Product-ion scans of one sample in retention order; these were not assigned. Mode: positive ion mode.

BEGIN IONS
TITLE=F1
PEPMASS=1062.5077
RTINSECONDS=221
1062.5065 100
663.3120 4
662.3120 10
547.6956 1
532.2448 2
531.2667 2
514.2498 4
488.2274 1
306.1527 2
175.1222 3
END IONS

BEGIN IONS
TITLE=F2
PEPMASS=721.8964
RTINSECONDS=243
563.2866 71
562.2995 44
353.2197 26
326.1716 43
294.1815 34
260.1420 28
213.0874 31
197.1285 30
169.1331 57
129.1017 100
END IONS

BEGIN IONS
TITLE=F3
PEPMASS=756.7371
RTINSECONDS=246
443.2878 5
440.2484 6
345.1784 12
327.1673 5
258.1432 13
240.1313 5
202.1276 6
201.1236 18
174.1313 11
173.1288 100
END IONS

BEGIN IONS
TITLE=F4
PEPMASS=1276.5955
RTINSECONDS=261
1276.5950 25
1170.5203 29
1169.5182 37
1048.9628 22
1048.4640 40
471.1852 37
457.2654 24
345.1844 20
344.1830 100
215.1403 47
END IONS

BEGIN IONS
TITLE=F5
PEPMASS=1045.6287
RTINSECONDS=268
1045.6302 100
820.4585 5
819.4577 8
623.3386 6
510.2486 4
439.2561 5
350.1376 4
333.0617 4
330.1662 4
197.1294 7
END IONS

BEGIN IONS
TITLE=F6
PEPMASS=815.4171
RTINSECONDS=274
815.4157 100
522.2280 20
427.1606 34
409.1483 18
340.1264 43
322.1137 29
304.1051 13
225.0980 24
175.1195 22
110.0714 39
END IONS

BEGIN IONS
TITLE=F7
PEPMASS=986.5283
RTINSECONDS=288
986.5305 100
605.3321 9
603.3364 14
588.3242 7
488.2405 7
475.2604 7
334.1769 20
316.1654 21
248.1240 7
120.0815 41
END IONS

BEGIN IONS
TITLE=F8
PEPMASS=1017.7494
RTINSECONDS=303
766.3537 21
765.3531 41
570.2352 23
569.2317 55
550.2299 18
421.1878 27
277.1186 16
274.1187 100
246.1230 47
187.0850 19
END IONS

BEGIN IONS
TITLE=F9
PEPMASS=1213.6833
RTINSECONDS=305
1213.6826 100
820.4649 4
819.4596 6
623.3407 6
591.3553 7
510.2581 4
439.2551 6
395.2314 6
381.2139 6
169.1342 6
END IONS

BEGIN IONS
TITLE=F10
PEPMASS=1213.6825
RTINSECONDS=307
1213.6840 100
819.4556 12
623.3427 8
591.3521 8
510.2500 11
439.2500 6
381.2160 6
367.2271 6
169.1327 12
147.1133 6
END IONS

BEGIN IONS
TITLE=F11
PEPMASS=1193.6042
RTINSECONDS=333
945.4978 10
815.4240 9
702.3414 10
571.3045 9
544.2757 10
417.2166 25
416.2157 100
398.2035 8
270.1445 17
248.1245 32
END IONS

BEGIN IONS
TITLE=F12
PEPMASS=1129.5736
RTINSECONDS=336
945.4966 6
832.4268 5
574.2903 6
571.3030 12
289.1594 15
288.1559 100
270.1423 12
191.1005 6
169.0988 17
141.1020 11
END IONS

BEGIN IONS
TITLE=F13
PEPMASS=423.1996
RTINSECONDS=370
423.1992 100
394.2702 3
377.2671 5
376.2589 18
293.1883 3
END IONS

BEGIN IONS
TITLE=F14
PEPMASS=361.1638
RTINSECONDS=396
268.1486 9
251.1619 5
250.1592 20
197.0744 34
171.0949 17
142.0486 4
141.0553 8
140.0529 100
117.0704 5
98.0059 48
END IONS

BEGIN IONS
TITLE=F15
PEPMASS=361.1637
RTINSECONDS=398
268.1504 6
250.1588 21
197.0744 36
171.0954 15
142.0481 7
141.0569 7
140.0526 100
138.0373 11
117.0703 7
98.0059 54
END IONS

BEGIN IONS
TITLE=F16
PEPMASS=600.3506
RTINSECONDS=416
518.3171 15
517.3118 24
516.3079 100
276.0634 36
220.0371 45
188.0925 68
170.0807 20
152.0698 31
140.0700 14
122.0613 49
END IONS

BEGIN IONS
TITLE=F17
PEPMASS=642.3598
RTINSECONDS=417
558.3195 34
540.3073 11
340.2917 34
339.2898 100
294.0764 12
220.0367 10
206.1027 13
188.0918 38
152.0716 11
140.0688 15
END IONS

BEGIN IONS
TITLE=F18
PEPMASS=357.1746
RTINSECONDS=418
357.1732 19
340.1707 13
339.1636 100
249.0760 5
227.0604 5
223.0636 6
209.0485 6
201.0459 7
146.9977 6
105.0006 6
END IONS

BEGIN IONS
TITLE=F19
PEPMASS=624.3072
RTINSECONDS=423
622.0287 100
558.0163 4
540.0062 12
477.9901 4
END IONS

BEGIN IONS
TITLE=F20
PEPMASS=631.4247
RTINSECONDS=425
354.2035 14
353.1997 73
336.1924 20
335.1896 100
318.1840 7
317.1792 41
END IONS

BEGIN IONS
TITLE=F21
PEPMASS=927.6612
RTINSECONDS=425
631.4224 28
613.4135 24
596.4044 20
595.4039 53
371.2081 15
354.2049 18
353.1995 91
336.1920 18
335.1900 100
317.1792 27
END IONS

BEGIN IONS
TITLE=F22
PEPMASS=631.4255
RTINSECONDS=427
365.2032 7
354.2079 9
353.2003 100
337.1994 16
336.1900 12
335.1899 88
319.2201 6
318.1818 9
317.1815 42
188.0942 7
END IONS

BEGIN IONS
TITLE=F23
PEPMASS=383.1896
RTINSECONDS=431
383.1910 30
366.1821 30
365.1783 100
249.0775 15
227.0590 23
209.0494 9
191.0336 7
133.0649 7
123.0122 7
97.9674 8
END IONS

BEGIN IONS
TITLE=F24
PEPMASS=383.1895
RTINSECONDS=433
383.1894 52
366.1801 31
365.1774 100
267.0917 8
249.0776 12
233.0830 8
228.0653 10
227.0609 20
191.0391 18
110.9738 8
END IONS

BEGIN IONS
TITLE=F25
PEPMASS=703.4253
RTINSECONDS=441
385.2083 14
384.1925 20
383.1896 51
367.1938 15
366.1833 26
365.1793 100
361.2113 7
360.1899 6
359.1886 31
341.1801 27
END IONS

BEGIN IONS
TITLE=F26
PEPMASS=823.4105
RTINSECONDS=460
823.4061 100
END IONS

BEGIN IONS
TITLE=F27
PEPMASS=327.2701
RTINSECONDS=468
187.2275 11
186.2224 100
184.2042 7
105.0706 7
77.0056 18
END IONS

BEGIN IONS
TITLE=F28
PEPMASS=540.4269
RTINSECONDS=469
540.4255 19
366.3354 7
341.3247 21
340.3228 100
284.2638 10
283.2668 27
123.1165 22
102.0906 10
END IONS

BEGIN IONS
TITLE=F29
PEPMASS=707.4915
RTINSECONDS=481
707.4914 100
644.0164 3
529.2909 2
END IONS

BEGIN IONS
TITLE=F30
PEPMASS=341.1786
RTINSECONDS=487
341.1788 100
251.0929 3
241.0729 6
229.0786 4
223.0643 4
183.0342 3
165.0237 4
123.0123 3
110.9755 3
105.0023 3
END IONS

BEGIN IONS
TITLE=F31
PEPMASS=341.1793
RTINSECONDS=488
341.1796 100
241.0709 6
233.0878 4
229.0718 7
205.0535 5
202.0499 7
201.0438 6
183.0315 8
171.0355 5
166.0321 4
END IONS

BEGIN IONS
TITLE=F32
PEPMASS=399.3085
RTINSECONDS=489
399.3080 100
359.1861 2
343.1736 1
342.1804 4
341.1786 13
311.2916 2
117.9571 1
END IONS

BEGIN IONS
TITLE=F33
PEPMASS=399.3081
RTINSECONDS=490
399.3089 100
379.3153 2
359.1898 3
342.1805 4
341.1797 21
311.2961 6
287.1275 7
148.9581 2
115.9663 3
113.0964 3
END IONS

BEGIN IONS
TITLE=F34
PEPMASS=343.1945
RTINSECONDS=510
343.1938 100
341.3919 4
281.1049 4
245.0898 4
229.0790 5
193.0540 4
183.0320 4
163.1490 5
128.9850 4
121.1049 4
END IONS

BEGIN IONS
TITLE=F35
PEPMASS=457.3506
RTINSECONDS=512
457.3493 100
361.2025 5
343.2276 5
337.2065 7
END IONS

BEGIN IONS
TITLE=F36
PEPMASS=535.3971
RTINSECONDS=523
535.4026 14
533.3776 12
343.2630 7
340.2518 24
339.2514 100
219.1376 5
END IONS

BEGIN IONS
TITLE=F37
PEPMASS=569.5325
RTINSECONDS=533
569.5325 100
552.5292 6
551.5262 6
535.3359 11
513.2935 4
318.2479 4
317.2481 9
143.0875 5
131.0889 5
117.0385 6
END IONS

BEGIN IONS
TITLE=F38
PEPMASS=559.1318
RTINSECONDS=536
559.1299 100
358.0640 2
357.0686 7
339.2509 2
300.0618 3
299.0621 2
281.1746 4
268.9952 2
225.0592 3
223.0626 3
END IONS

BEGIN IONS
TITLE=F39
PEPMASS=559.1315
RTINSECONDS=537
559.1302 100
557.3975 6
357.0741 10
301.0582 7
287.0070 5
281.1688 5
264.2733 4
225.0509 4
223.0670 6
80.9486 6
END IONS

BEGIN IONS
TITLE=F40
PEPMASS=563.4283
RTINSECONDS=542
563.4322 26
561.4128 30
561.3482 6
561.1198 10
560.1400 6
340.2549 33
339.2511 100
265.2517 6
262.1461 7
247.1665 15
END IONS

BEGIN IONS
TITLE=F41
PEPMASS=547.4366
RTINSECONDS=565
545.4205 100
545.3732 32
493.4167 31
491.2702 31
434.3386 42
415.3167 50
397.3075 57
95.0839 35
END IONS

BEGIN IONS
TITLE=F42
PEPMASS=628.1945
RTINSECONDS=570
371.1023 20
359.0296 28
357.0677 19
356.0704 38
355.0695 100
299.0612 46
285.0101 32
281.0522 13
225.0431 24
223.0639 51
END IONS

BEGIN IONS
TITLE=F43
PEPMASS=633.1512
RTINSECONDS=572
633.1489 100
358.0695 4
357.0697 10
356.0698 5
355.0714 4
301.0527 5
285.0104 5
281.0508 3
225.0644 5
223.0650 4
END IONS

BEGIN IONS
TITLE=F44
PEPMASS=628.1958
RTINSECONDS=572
371.0998 19
359.0304 27
357.0646 18
356.0688 44
355.0712 100
299.0629 37
285.0101 38
266.9998 19
225.0449 18
223.0635 48
END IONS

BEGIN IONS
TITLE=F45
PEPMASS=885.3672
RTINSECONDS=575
885.3643 100
808.3311 12
807.3231 35
769.2885 9
768.2923 26
767.2890 46
690.2352 8
689.2448 25
649.2012 20
119.0858 26
END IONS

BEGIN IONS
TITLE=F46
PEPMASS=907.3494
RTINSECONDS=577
907.3506 100
887.3686 1
886.3829 1
515.1986 1
END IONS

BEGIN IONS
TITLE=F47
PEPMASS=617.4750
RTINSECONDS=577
617.4761 100
558.0181 37
540.0066 96
477.9902 35
475.9936 24
455.9868 26
415.9721 13
393.9693 22
339.2516 24
337.2367 18
END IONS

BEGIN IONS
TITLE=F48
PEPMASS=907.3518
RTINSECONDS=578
907.3512 100
905.3978 1
886.3773 1
284.8157 1
184.8876 1
END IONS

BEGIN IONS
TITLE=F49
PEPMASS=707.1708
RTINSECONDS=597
707.1680 100
361.0229 5
360.0311 6
359.0287 7
357.0689 9
355.0706 8
284.8125 8
225.0657 5
224.0641 7
223.0629 5
END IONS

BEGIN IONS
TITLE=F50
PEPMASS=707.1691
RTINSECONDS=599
707.1691 100
361.0261 4
360.0287 3
357.0714 9
356.0712 6
355.0684 7
301.0567 3
299.0624 3
285.0088 3
223.0636 4
END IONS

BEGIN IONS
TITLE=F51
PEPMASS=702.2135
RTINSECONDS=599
371.1012 19
359.0282 40
357.0669 22
356.0702 34
355.0704 100
299.0622 29
285.0081 27
281.0521 12
225.0430 15
223.0635 36
END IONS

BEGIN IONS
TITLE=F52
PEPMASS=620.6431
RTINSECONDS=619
558.0179 31
541.0087 11
540.0072 100
477.9897 35
475.9927 17
455.9881 19
415.9719 12
413.9769 13
393.9727 20
331.9530 10
END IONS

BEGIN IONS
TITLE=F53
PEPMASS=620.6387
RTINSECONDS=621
558.0172 30
541.0106 11
540.0070 100
477.9905 38
475.9946 20
455.9883 18
415.9720 15
413.9765 13
393.9727 22
331.9536 12
END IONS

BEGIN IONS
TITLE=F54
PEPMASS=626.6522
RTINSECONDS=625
625.0337 7
624.0347 80
623.0314 100
622.0273 6
542.0095 5
541.0119 13
478.9945 7
331.9516 6
190.9041 6
124.0855 5
END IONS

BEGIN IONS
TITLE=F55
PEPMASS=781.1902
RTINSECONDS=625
781.1901 100
373.0961 6
371.1027 5
361.0296 5
358.0688 5
357.0711 11
356.0720 9
355.0730 11
285.0086 6
223.0638 8
END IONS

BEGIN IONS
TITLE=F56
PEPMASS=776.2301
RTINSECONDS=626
430.0880 16
429.0859 26
371.1013 28
359.0275 37
357.0684 22
356.0713 35
355.0706 100
299.0616 46
285.0107 25
223.0641 40
END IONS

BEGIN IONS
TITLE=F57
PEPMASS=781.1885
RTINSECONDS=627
781.1882 100
371.1010 5
361.0253 5
359.0273 5
357.0700 13
356.0712 10
355.0698 10
300.0628 4
299.0643 6
223.0642 5
END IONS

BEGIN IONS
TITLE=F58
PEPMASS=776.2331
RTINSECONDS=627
429.0872 28
371.1017 42
359.0282 49
357.0697 22
356.0721 40
355.0703 100
299.0615 39
285.0103 26
281.0525 21
223.0640 34
END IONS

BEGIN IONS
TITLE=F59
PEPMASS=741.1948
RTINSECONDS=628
415.0360 28
359.0292 48
355.0686 22
300.0601 20
299.0623 100
281.0513 39
239.0953 30
225.0441 22
167.0574 31
149.0442 35
END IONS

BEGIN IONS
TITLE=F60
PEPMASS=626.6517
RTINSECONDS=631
625.0328 9
624.0357 76
623.0318 100
559.0219 4
542.0072 8
541.0068 12
478.9924 5
477.9988 4
413.9804 4
190.8983 6
END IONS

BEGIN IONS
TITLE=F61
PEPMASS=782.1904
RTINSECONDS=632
782.1851 100
357.0645 10
356.0721 14
347.7999 8
299.0620 10
287.0068 10
285.0112 9
225.0481 7
223.0632 7
END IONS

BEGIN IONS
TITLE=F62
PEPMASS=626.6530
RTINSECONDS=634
625.0374 8
624.0330 100
623.0313 96
622.0157 6
542.0164 5
541.0088 13
478.9952 7
415.9778 6
355.0681 8
190.9023 8
END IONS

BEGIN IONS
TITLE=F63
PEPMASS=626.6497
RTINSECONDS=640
625.0451 9
624.0347 83
623.0319 100
622.0279 6
559.0254 5
542.0112 6
541.0065 26
539.9990 5
478.9913 8
355.0686 10
END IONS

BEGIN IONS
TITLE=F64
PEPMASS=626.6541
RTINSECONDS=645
625.0316 10
624.0313 100
623.0322 85
622.0312 8
542.0040 11
541.0115 17
477.9863 6
355.0704 13
223.0638 6
190.9051 7
END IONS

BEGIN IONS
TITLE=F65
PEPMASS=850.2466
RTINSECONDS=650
429.0855 20
371.1031 30
359.0280 18
357.0694 16
356.0698 25
355.0706 100
299.0638 24
285.0119 15
281.0486 14
223.0654 16
END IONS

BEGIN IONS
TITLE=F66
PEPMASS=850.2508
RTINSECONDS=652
429.0883 24
372.1015 13
371.1008 35
359.0284 27
357.0685 20
356.0694 35
355.0698 100
299.0621 25
285.0106 13
223.0635 18
END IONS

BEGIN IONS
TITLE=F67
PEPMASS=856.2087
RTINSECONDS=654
856.2043 100
373.0977 19
371.1016 21
361.0239 16
358.0672 24
357.0664 55
356.0709 45
355.0715 40
299.0627 17
223.0648 15
END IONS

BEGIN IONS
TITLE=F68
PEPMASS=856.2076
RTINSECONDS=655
856.2067 100
373.0977 22
361.0245 23
359.0273 32
358.0715 30
357.0684 73
356.0710 71
355.0710 70
299.0638 26
223.0618 36
END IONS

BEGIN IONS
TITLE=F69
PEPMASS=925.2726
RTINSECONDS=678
445.1175 20
429.0910 41
372.1029 22
371.1011 53
359.0302 37
357.0690 23
356.0702 37
355.0708 100
299.0621 30
223.0633 18
END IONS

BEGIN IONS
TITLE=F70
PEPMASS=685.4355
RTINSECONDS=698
685.4351 100
184.8877 1
END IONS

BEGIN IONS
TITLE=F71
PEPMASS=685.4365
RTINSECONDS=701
685.4357 100
END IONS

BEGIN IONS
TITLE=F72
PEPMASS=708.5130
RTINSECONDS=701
665.4625 12
664.4557 42
663.4541 85
608.3937 37
607.3923 100
552.3298 40
551.3278 73
496.2691 20
495.2687 60
439.2027 15
END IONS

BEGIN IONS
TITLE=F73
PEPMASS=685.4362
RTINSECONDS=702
685.4357 100
END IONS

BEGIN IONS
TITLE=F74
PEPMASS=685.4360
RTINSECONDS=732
685.4367 100
683.6284 5
293.1398 6
226.9520 10
216.9214 14
175.0316 4
158.9630 11
156.9869 4
90.9756 6
80.9501 4
END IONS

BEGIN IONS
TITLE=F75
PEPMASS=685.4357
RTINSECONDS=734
685.4372 100
683.6434 5
683.5267 4
647.0242 4
226.9509 11
209.0750 4
197.0784 4
162.9960 5
158.9645 4
END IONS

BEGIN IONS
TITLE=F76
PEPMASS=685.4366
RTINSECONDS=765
685.4344 100
683.6282 4
329.1556 5
226.9549 14
216.9251 9
175.0340 7
158.9653 4
120.9874 5
END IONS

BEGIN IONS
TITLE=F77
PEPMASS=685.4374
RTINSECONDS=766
685.4368 100
683.6425 9
683.5582 4
297.1383 6
243.9426 4
226.9490 15
216.9158 8
195.1012 5
158.9633 11
90.9777 8
END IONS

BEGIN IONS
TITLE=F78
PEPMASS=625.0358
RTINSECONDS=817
623.0319 20
622.0290 100
558.0162 4
540.0060 12
477.9896 5
END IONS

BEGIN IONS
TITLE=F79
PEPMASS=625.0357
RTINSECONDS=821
623.0309 19
622.0286 100
558.0165 4
540.0063 11
477.9891 4
END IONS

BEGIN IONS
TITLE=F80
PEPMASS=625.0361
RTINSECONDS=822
623.0318 20
622.0287 100
558.0168 4
540.0063 13
477.9901 5
END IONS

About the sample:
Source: Homo sapiens
Acquired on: maXis
Study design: Human plasma from a cohort with HIV, AIDS and depression, plus healthy participants, was profiled to test a low-biomass untargeted metabolomics protocol. Groups are defined by health status, and extraction blanks are included.
Material: blood plasma
Clinical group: AIDS
Method: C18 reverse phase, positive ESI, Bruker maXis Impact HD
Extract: ethanol-water (9:1)
Study: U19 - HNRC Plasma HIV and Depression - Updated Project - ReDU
